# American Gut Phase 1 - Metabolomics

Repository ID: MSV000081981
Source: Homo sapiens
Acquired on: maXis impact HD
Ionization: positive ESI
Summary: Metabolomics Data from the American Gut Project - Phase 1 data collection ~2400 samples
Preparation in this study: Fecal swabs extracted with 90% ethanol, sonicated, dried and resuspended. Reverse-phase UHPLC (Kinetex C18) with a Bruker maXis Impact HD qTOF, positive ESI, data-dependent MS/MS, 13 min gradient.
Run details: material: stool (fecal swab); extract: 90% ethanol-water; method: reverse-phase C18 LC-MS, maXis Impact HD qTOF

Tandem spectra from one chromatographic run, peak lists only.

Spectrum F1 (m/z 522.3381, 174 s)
87.0436;3
89.0593;42
90.0628;2
131.0697;2
133.0856;44
134.0889;3
177.1120;23
221.1375;9
265.1640;4
271.1305;12
309.1900;3
459.2816;3
503.3062;100
504.3093;21
505.3100;5
520.3329;92
522.3387;4

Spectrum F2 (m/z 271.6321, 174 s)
89.0601;6
139.0524;5
145.0161;10
152.0602;5
161.0652;22
163.0294;20
174.0733;14
181.0377;14
183.0782;21
189.0429;17
196.0884;6
205.0907;26
207.0550;51
218.1005;9
225.0629;5
227.1061;31
233.0703;27
240.1098;6
249.1169;100
250.1190;6
251.0802;46
252.0837;5

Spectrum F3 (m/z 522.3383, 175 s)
87.0437;3
89.0594;41
131.0687;2
133.0855;45
134.0891;3
177.1121;20
221.1386;7
265.1641;4
271.1300;4
309.1898;3
415.2549;2
459.2807;2
503.3062;100
504.3096;23
505.3132;6
520.3331;90
522.3395;5

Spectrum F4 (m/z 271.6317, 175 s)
89.0595;7
139.0574;5
145.0175;10
161.0656;18
163.0265;45
174.0726;10
181.0381;12
183.0778;28
189.0461;10
196.0857;16
205.0926;20
207.0545;40
209.0575;5
218.1006;18
227.1051;39
233.0689;35
240.1131;5
249.1163;100
250.1237;11
251.0421;5
251.0802;37
259.0825;9

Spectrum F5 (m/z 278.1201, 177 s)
132.0837;9
135.0500;9
146.0338;12
160.1129;40
160.9899;10
161.0623;9
163.0299;12
164.1238;9
168.0534;14
174.0809;14
176.9844;11
177.0860;10
178.9892;11
183.0835;14
189.0411;23
204.0848;9
214.0995;9
225.0894;13
227.1078;13
228.1050;9
234.0930;14
278.1213;100

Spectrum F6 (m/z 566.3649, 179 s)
87.0434;4
89.0594;32
133.0856;33
134.0891;2
177.1116;15
221.1384;5
265.1634;3
293.1441;5
309.1897;2
547.3326;65
548.3354;15
549.3381;4
564.3593;100
566.3635;6

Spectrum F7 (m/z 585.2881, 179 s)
99.0415;1
197.1365;1
313.1417;1
395.7064;1
396.2473;1
407.2106;1
484.2000;1
485.0907;1
491.2122;1
499.2147;1
583.2314;1
583.2927;8
585.2885;100

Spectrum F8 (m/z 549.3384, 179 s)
87.0436;4
89.0592;58
90.0627;2
131.0696;5
133.0855;79
134.0890;6
175.0956;5
177.1116;54
178.1152;5
221.1379;18
265.1642;10
283.1761;3
309.1907;8
327.2020;4
353.2172;5
371.2281;3
397.2428;3
415.2534;2
459.2808;4
503.3070;6
547.3327;100
549.3392;6

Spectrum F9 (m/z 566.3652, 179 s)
87.0434;3
89.0593;30
133.0854;33
134.0894;2
177.1116;13
221.1383;5
265.1626;2
293.1428;3
547.3326;65
548.3359;16
549.3370;4
564.3589;100
566.3655;6

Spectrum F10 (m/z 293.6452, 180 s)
89.0592;8
126.0421;7
145.0189;11
161.0653;19
163.0271;26
174.0727;23
181.0364;12
183.0776;14
189.0458;24
196.0876;16
205.0886;14
207.0539;52
218.0981;20
225.0630;8
227.1049;25
233.0712;23
240.1126;12
249.1156;26
251.0793;41
252.0841;8
271.1318;100
277.0943;48

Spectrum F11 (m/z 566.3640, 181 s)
87.0433;3
89.0595;30
133.0857;30
177.1117;13
221.1383;4
265.1645;2
309.1909;2
547.3324;61
548.3363;14
549.3387;5
564.3589;100
566.3643;5

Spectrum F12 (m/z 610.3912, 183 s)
87.0433;3
89.0592;27
133.0855;28
134.0891;2
177.1120;10
221.1387;3
315.1567;2
591.3586;45
592.3612;11
593.3660;2
608.3853;100
610.3906;6

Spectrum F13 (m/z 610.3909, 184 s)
87.0438;3
89.0591;22
133.0855;27
177.1116;11
221.1383;3
265.1632;2
591.3588;43
592.3620;13
593.3647;3
608.3855;100
610.3919;6

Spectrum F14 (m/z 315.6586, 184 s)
89.0605;10
133.0847;8
145.0168;5
163.0273;14
166.0890;11
183.0786;6
188.1022;5
189.0421;12
196.0867;5
205.0949;5
207.0555;20
208.0587;4
218.0936;5
233.0681;10
240.1112;5
249.1218;4
251.0807;30
271.1323;12
277.0957;25
293.1439;18
295.1026;5
315.6577;100

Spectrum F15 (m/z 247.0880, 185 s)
133.0616;5
164.0264;6
165.0354;10
178.0046;5
180.0433;7
188.0555;10
191.0132;7
192.0161;4
193.9825;5
196.0638;6
204.0219;5
207.0773;6
209.0809;100
210.0816;7
221.9798;16
222.0289;4
222.9902;6
225.0934;86
226.0892;12
229.0847;7
231.0754;9
247.0880;38

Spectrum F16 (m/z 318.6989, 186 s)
80.0541;19
87.0440;5
89.0593;100
90.0626;5
102.0679;22
107.0678;4
111.0730;5
124.0804;24
131.0713;3
133.0850;96
134.0890;4
142.0913;3
146.0940;11
155.0994;27
164.1034;5
168.1070;3
177.1117;46
178.1154;2
199.1254;10
221.1394;8
239.1494;2
265.1685;3

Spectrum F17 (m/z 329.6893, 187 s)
89.0588;100
90.0627;5
122.0650;3
126.0884;2
131.0695;7
133.0853;55
134.0894;5
144.0768;74
153.0821;2
155.0998;2
166.0897;49
177.1113;18
188.1016;33
189.1024;2
210.1146;10
217.0948;3
221.1375;7
222.1403;4
232.1294;3
283.1778;12
287.1451;4
307.6762;3

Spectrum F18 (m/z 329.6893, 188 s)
87.0434;3
89.0592;100
90.0633;5
122.0628;4
133.0849;53
144.0769;77
166.0904;55
173.0759;5
175.0953;6
177.1115;24
178.1150;3
179.1175;3
188.1037;32
189.1057;6
209.0233;4
210.1154;6
211.1195;3
221.1386;9
232.1256;4
254.1409;2
283.1777;5
297.3445;2

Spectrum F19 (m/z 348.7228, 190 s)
80.0543;11
87.0434;3
89.0592;100
102.0679;12
124.0804;12
133.0855;85
134.0902;3
144.0767;28
146.0934;5
155.1005;22
166.0897;13
175.0948;3
177.1117;43
178.1171;3
188.1037;8
199.1249;13
221.1374;16
243.1537;6
265.1667;4
340.2110;14
340.7080;3
347.1675;11

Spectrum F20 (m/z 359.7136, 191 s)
89.0590;100
133.0853;73
144.0774;43
166.0902;59
174.0724;7
177.1117;24
188.1037;58
189.0445;7
196.0830;12
207.0548;15
210.1165;25
221.1394;9
232.1303;18
233.0700;10
240.1098;7
251.0800;12
262.1222;8
277.0966;14
329.1856;8
337.1703;22
351.2006;35
351.7007;11

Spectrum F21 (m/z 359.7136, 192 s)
89.0596;100
133.0867;54
144.0764;35
163.0271;7
166.0905;40
174.0714;6
177.1125;19
188.1040;28
207.0539;9
210.1159;30
218.0994;6
221.1387;8
232.1313;16
233.0684;7
240.1127;8
251.0793;10
254.1430;9
277.0956;12
329.1830;7
337.1710;18
351.1979;36
351.7027;11

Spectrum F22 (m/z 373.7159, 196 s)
87.0453;6
89.0589;100
90.0634;6
122.0644;8
133.0851;62
134.0935;5
144.0763;60
146.0932;6
155.0928;5
166.0897;70
173.0799;6
177.1104;25
178.1153;5
188.1051;56
210.1157;18
221.1358;9
232.1288;9
254.1423;9
283.1789;5
344.0883;5
349.0192;4
363.2310;4

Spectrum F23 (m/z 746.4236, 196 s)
133.0837;2
687.3798;2
742.4833;2
743.4579;2
746.4247;100

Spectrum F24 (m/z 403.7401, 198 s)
87.0428;6
89.0592;100
133.0855;90
144.0763;28
155.1000;6
166.0906;57
177.1120;47
178.1177;6
188.1028;50
199.1252;7
210.1153;24
221.1376;8
232.1297;33
254.1437;24
265.1652;6
276.1556;7
381.1994;7
384.2363;18
384.7411;9
395.2266;80
395.7257;19
396.2280;6

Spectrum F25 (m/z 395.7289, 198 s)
89.0591;100
90.0615;6
107.0694;3
124.0817;3
131.0701;3
133.0851;67
134.0914;6
144.0766;40
166.0904;54
175.0941;4
177.1117;21
178.1185;4
188.1035;34
210.1156;14
221.1375;5
232.1270;10
254.1452;5
265.1702;7
283.1749;4
375.1990;4
384.7332;3
393.2050;5

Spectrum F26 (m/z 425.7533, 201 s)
80.0541;7
89.0593;100
133.0854;73
134.0891;9
144.0775;29
166.0904;51
177.1112;41
178.1146;6
188.1042;45
199.1270;8
210.1179;27
221.1377;17
232.1298;29
243.1472;9
254.1446;18
276.1586;8
403.2082;5
406.2458;14
406.7524;12
417.2407;69
417.7420;23
418.2436;10

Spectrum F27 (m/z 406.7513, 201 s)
80.0544;10
87.0427;10
89.0595;91
90.0618;5
102.0677;22
107.0710;4
111.0713;5
124.0808;19
131.0684;4
133.0856;100
134.0875;5
146.0924;12
155.0995;27
164.1046;3
168.1076;6
177.1124;45
178.1144;3
199.1262;11
221.1358;10
243.1526;3
265.1668;3

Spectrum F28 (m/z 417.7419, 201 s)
87.0450;8
89.0593;100
90.0630;8
133.0856;87
134.0886;11
144.0768;37
146.0949;5
155.0993;4
166.0909;40
175.0968;4
177.1115;34
178.1134;4
188.1037;35
199.1278;4
210.1182;20
221.1405;9
232.1306;15
254.1430;6
283.1754;7
349.1814;3
415.2716;3
417.7401;5

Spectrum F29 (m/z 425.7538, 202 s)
89.0599;100
90.0623;8
133.0855;92
144.0766;41
155.0978;8
166.0905;52
177.1124;34
188.1022;46
199.1270;7
210.1160;41
221.1388;19
232.1287;36
254.1429;26
265.1638;16
276.1589;10
283.1780;7
373.2150;9
406.2451;9
406.7478;10
417.2433;84
417.7440;27
418.2423;9

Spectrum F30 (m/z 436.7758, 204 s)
80.0553;7
89.0593;100
102.0669;13
133.0856;94
134.0888;9
144.0779;11
146.0925;8
155.0996;16
166.0900;18
175.0994;8
177.1111;77
188.1033;24
199.1264;32
210.1182;14
221.1363;24
243.1520;14
265.1670;6
309.1939;6
428.2615;23
428.7693;7
429.2649;6
435.2196;7

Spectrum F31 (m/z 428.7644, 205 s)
80.0545;16
87.0438;4
88.0476;3
89.0592;91
90.0643;8
102.0664;15
107.0689;6
111.0740;7
124.0813;15
133.0858;100
134.0889;4
146.0924;15
155.0984;25
164.1031;8
175.1028;4
177.1131;66
178.1112;5
199.1250;15
221.1389;27
222.1455;6
243.1542;3
283.1726;6

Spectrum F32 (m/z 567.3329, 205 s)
87.0441;21
89.0584;97
95.0471;14
133.0851;100
137.0605;21
151.0941;10
177.1142;30
221.1364;28
239.1440;13
284.1820;11
316.1801;11
327.1994;20
331.1740;29
371.2286;12
415.2545;13
502.9591;11
523.3124;12
545.3304;12
556.8093;19
564.2955;12
564.7898;15
565.3534;21

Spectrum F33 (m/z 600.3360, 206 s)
89.0593;100
107.0712;20
133.0852;84
177.1123;45
195.1196;17
239.1489;21
243.1191;23
261.1331;26
283.1736;23
287.1457;30
305.1594;22
349.1794;32
393.2021;17
481.2599;18
578.3168;28
589.3400;39
589.8400;26
597.2943;16
597.3431;90
597.8602;36
598.3552;54
600.3401;76

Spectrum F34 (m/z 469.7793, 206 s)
89.0593;97
133.0851;100
134.0877;14
144.0767;14
166.0907;23
175.0997;8
177.1119;49
188.1022;51
199.1298;8
210.1168;28
221.1376;24
232.1281;22
254.1403;25
276.1586;10
439.2535;11
450.2764;16
450.7840;8
458.7884;21
459.2910;12
461.2682;81
461.7714;27
462.2724;9

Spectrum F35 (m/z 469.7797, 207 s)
87.0452;10
89.0598;100
133.0846;99
144.0776;12
166.0897;29
175.0965;10
177.1100;24
188.1006;37
199.1259;12
210.1169;29
221.1368;22
232.1286;21
251.0794;9
254.1392;10
255.1407;9
417.7436;8
450.2784;20
458.7889;8
459.2916;13
461.2652;56
461.7679;27
462.2743;11

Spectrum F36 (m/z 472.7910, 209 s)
80.0537;6
87.0424;18
89.0588;83
102.0679;19
107.0691;5
111.0739;7
124.0810;16
131.0695;10
133.0852;100
146.0948;7
155.0996;26
175.0964;6
177.1120;44
178.1154;6
190.1193;4
199.1250;23
221.1390;9
243.1479;7
265.1662;4
459.2831;4
461.7728;4
470.2010;4

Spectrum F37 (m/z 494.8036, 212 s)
80.0539;8
87.0429;13
89.0596;99
102.0672;16
111.0714;6
117.0911;5
124.0794;16
131.0700;8
133.0856;100
146.0923;14
155.0979;39
168.1072;9
173.1086;5
175.0942;5
177.1122;52
178.1151;6
199.1265;19
221.1379;28
243.1590;7
265.1635;13
327.2009;6
484.2805;5

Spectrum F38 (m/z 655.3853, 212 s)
89.0586;100
90.0641;7
133.0848;85
145.0110;8
177.1111;42
195.1261;9
239.1498;15
283.1734;10
294.1681;7
309.1911;13
327.2047;10
331.1708;10
371.2225;14
375.2046;14
459.2981;7
644.3587;16
644.8676;16
645.3605;8
652.3525;21
652.4109;8
652.8473;18
653.3744;10

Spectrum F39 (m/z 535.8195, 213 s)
89.0595;94
133.0851;100
144.0781;23
166.0893;9
177.1109;41
188.0997;23
210.1156;28
221.1393;17
232.1291;13
254.1445;9
265.1709;10
276.1575;13
516.3184;12
516.8217;13
524.8269;36
525.3355;22
527.3022;55
527.8093;42
528.3102;14
533.3435;18
533.8450;9
535.8149;51

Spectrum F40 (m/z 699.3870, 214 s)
87.0451;3
89.0601;11
133.0841;13
177.1109;7
217.1109;3
221.1418;4
239.1441;4
305.1619;7
349.1873;3
375.1978;3
393.2070;4
437.2338;7
481.2633;4
525.2873;4
688.3862;24
688.8907;19
689.3913;12
689.8965;3
696.3703;24
696.8982;31
697.3943;18
699.3796;100

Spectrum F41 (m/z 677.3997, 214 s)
87.0425;18
89.0588;86
133.0850;100
134.0879;14
137.0594;11
155.0729;14
177.1142;54
195.1206;13
239.1464;24
283.1680;12
316.6855;16
371.2270;20
415.2543;13
419.2331;11
437.2253;19
448.7638;15
481.2552;13
503.3117;16
666.3735;33
674.3492;13
674.8983;18
675.3670;34

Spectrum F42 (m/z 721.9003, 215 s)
89.0586;18
133.0853;27
177.1118;13
221.1357;5
243.1228;5
261.1306;7
327.1989;6
349.1878;8
393.2177;6
437.2301;14
481.2614;7
525.2753;13
570.3186;6
710.3984;22
710.9048;35
711.4026;11
718.3099;5
718.3862;58
718.9048;34
719.4164;44
719.9119;15
721.8961;100

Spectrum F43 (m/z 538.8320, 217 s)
80.0543;13
89.0590;99
102.0674;10
124.0833;11
131.0681;12
133.0851;100
146.0952;7
155.1003;28
164.1042;7
177.1107;42
178.1164;8
186.1220;7
190.1196;11
199.1292;12
200.1289;8
219.1220;9
221.1353;24
232.1279;8
243.1477;9
265.1635;9
309.1899;8
415.2654;7

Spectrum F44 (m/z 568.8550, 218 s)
80.0532;7
87.0423;8
89.0592;57
131.0689;8
133.0854;100
134.0891;6
144.0763;14
155.0967;7
166.0904;16
177.1112;58
188.1053;18
199.1241;13
210.1169;21
221.1387;28
232.1302;13
243.1527;18
254.1414;12
265.1610;13
276.1573;8
560.3450;6
567.3014;34
568.8608;10

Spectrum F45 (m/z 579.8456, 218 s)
89.0597;68
131.0732;9
133.0852;72
134.0892;9
144.0772;17
166.0899;16
177.1122;32
193.0493;16
210.1163;21
221.1382;20
232.1322;10
254.1415;21
276.1577;12
560.8368;12
568.8538;24
569.3552;31
571.3334;58
571.8337;40
572.3311;13
577.3679;36
577.8727;8
579.8441;100

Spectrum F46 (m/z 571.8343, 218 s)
80.0550;8
89.0593;83
117.0898;9
133.0856;100
144.0768;16
166.0891;19
175.0972;11
177.1127;51
188.1046;27
199.1242;9
210.1173;16
221.1393;28
232.1298;12
243.1522;11
254.1407;14
265.1624;16
276.1533;9
568.8531;8
569.3129;8
569.3673;8
570.3201;9
571.8427;10

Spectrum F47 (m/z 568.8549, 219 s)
80.0549;15
87.0422;21
89.0587;85
131.0687;8
133.0855;100
144.0769;15
155.0965;9
166.0914;19
177.1126;52
188.1020;15
199.1267;11
210.1193;13
221.1392;23
232.1291;11
243.1522;18
254.1400;9
265.1597;9
276.1604;14
295.6908;8
298.1698;10
567.3040;31
568.8509;18

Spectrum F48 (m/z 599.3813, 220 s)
89.0593;88
102.0672;10
133.0840;100
144.0773;20
166.0888;25
175.0965;11
177.1112;45
188.1043;12
199.1252;10
221.1351;32
254.1427;24
276.1543;15
298.1635;13
582.3618;23
590.8723;55
591.3685;40
592.3732;12
593.3466;50
593.8494;30
594.3519;23
597.3239;22
599.3831;71

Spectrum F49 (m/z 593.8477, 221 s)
87.0426;10
89.0586;78
124.0786;13
131.0738;6
133.0853;100
134.0893;6
166.0904;24
175.0956;7
177.1118;51
188.1015;8
199.1249;9
210.1162;19
221.1397;19
222.1397;8
230.1522;7
232.1284;15
243.1495;19
265.1671;7
527.3054;6
590.8732;7
591.3685;13
593.8519;9

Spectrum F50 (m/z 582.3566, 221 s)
87.0439;8
89.0578;51
90.0614;13
117.0898;9
124.0820;28
133.0841;93
153.1288;7
155.1005;20
177.1128;100
182.0599;7
199.1296;48
221.1365;41
239.1457;7
243.1504;20
244.1539;8
265.1640;19
278.1138;9
540.6616;9
559.9625;11
560.9767;9
579.8621;16
580.3426;13

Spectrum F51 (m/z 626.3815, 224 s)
80.0560;8
87.0418;10
89.0589;63
102.0663;7
124.0827;7
133.0853;100
134.0890;8
155.0986;18
168.1090;8
177.1121;81
199.1240;19
221.1369;34
222.1384;7
243.1494;17
245.9344;7
265.1643;19
541.0073;6
615.3580;9
623.0308;88
623.8727;15
624.0363;23
624.3694;11

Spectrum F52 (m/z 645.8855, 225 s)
80.0559;14
87.0427;16
89.0595;53
102.0677;13
117.0924;14
124.0812;11
133.0854;100
146.0927;17
175.0984;9
177.1107;74
199.1253;13
210.1194;10
221.1385;55
240.1254;9
243.1546;12
634.8826;12
635.3976;12
637.3724;11
638.3746;9
643.4132;11
643.9052;19
645.8929;30

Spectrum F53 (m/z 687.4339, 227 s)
87.0422;11
89.0596;70
133.0855;100
166.0945;11
177.1122;26
178.1157;8
210.1150;20
221.1346;18
265.1599;9
295.6884;8
320.6762;9
386.7221;9
405.7625;7
419.2347;7
430.2711;7
483.2675;7
488.5457;7
678.9243;47
679.4233;38
679.9239;7
681.3945;15
681.9001;23

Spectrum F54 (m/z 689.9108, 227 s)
89.0596;44
117.0979;9
133.0858;51
134.0886;13
168.1069;11
174.0855;6
177.1093;17
221.1402;29
232.1217;7
265.1725;14
283.1801;11
309.1888;8
638.3643;7
678.9222;37
679.4174;19
680.6075;8
681.3994;24
681.8969;11
682.3912;10
687.4306;73
687.9439;48
689.9114;100

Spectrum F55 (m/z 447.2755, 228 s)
80.0552;12
89.0598;75
102.0673;43
124.0791;26
131.0717;14
132.8443;9
133.0845;77
134.0902;7
142.0927;6
144.0777;6
146.0943;14
155.0992;22
156.1011;6
166.0970;9
177.1095;29
199.1262;12
221.1352;10
426.3004;27
427.1913;6
427.3055;9
428.3036;7
445.2024;100

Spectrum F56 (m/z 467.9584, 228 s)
87.0421;11
89.0584;89
102.0668;13
117.0921;9
124.0794;28
133.0854;100
134.0881;8
144.0774;27
146.0928;14
155.0985;42
166.0896;24
177.1115;79
188.1050;16
199.1257;24
210.1149;11
215.1270;67
221.1372;35
232.1273;11
243.1534;9
283.1797;10
435.2559;24
453.2755;9

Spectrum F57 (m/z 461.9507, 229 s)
80.0535;23
87.0427;12
89.0592;100
102.0663;27
124.0808;41
133.0857;82
143.0116;5
146.0931;13
155.0982;28
166.0903;7
175.0937;7
177.1101;41
178.1140;5
199.1275;19
211.1168;5
221.1333;6
232.1340;7
239.0639;5
241.1206;6
243.1598;5
353.2325;5
442.3239;6

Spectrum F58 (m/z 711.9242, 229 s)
89.0594;100
124.0832;12
133.0858;69
134.0919;9
146.0950;9
147.0639;10
155.0986;12
177.1114;48
188.0983;7
199.1319;7
221.1306;7
230.1557;9
309.1865;9
354.2177;6
676.0714;7
701.4413;13
701.9492;7
703.4159;10
703.9144;16
709.4488;31
709.9515;25
711.9248;44

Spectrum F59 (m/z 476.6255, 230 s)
80.0540;24
87.0423;7
89.0590;87
91.0741;5
102.0678;20
117.0895;11
124.0802;32
133.0851;100
134.0872;13
144.0763;10
146.0930;19
155.1008;28
166.0930;7
168.1072;18
175.0958;5
177.1108;74
178.1157;8
190.1202;5
199.1263;11
221.1382;29
265.1661;6
327.1978;6

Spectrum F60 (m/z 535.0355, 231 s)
142.0716;4
144.0850;2
183.9513;12
188.0736;20
201.9608;15
277.9765;3
278.9868;8
293.9589;6
300.9893;7
301.9816;5
302.9883;64
303.9919;11
304.9858;3
319.9898;6
320.9956;4
346.9788;3
347.9684;4
348.9765;31
349.9813;6
350.9757;3
533.0436;12
535.0347;100

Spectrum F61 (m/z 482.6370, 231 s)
89.0592;100
102.0668;23
103.0376;12
124.0794;35
125.0935;12
131.0752;11
133.0849;74
155.1009;26
177.1117;75
178.1138;13
185.1151;12
188.1050;26
199.0970;14
199.1220;27
200.1311;12
215.1288;76
219.1271;14
221.1349;24
265.1720;22
309.1879;13
463.2666;17
467.2453;14

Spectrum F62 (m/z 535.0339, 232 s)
89.0608;6
183.9526;13
188.0759;26
189.0760;4
201.9613;11
234.0711;4
267.1019;4
277.9802;4
293.9539;7
300.9897;6
301.9865;6
302.9884;53
303.9922;9
304.9841;4
319.9872;8
347.9661;5
348.9757;44
349.9790;8
511.6174;7
533.0309;5
533.3021;6
535.0355;100

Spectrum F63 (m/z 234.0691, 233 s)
135.1174;1
147.0437;1
158.0337;1
158.9523;1
159.0441;11
160.0437;2
163.0222;4
176.0477;1
189.0499;1
190.0057;1
191.0141;36
192.0232;22
193.0265;1
197.0952;1
199.1676;1
234.0692;100
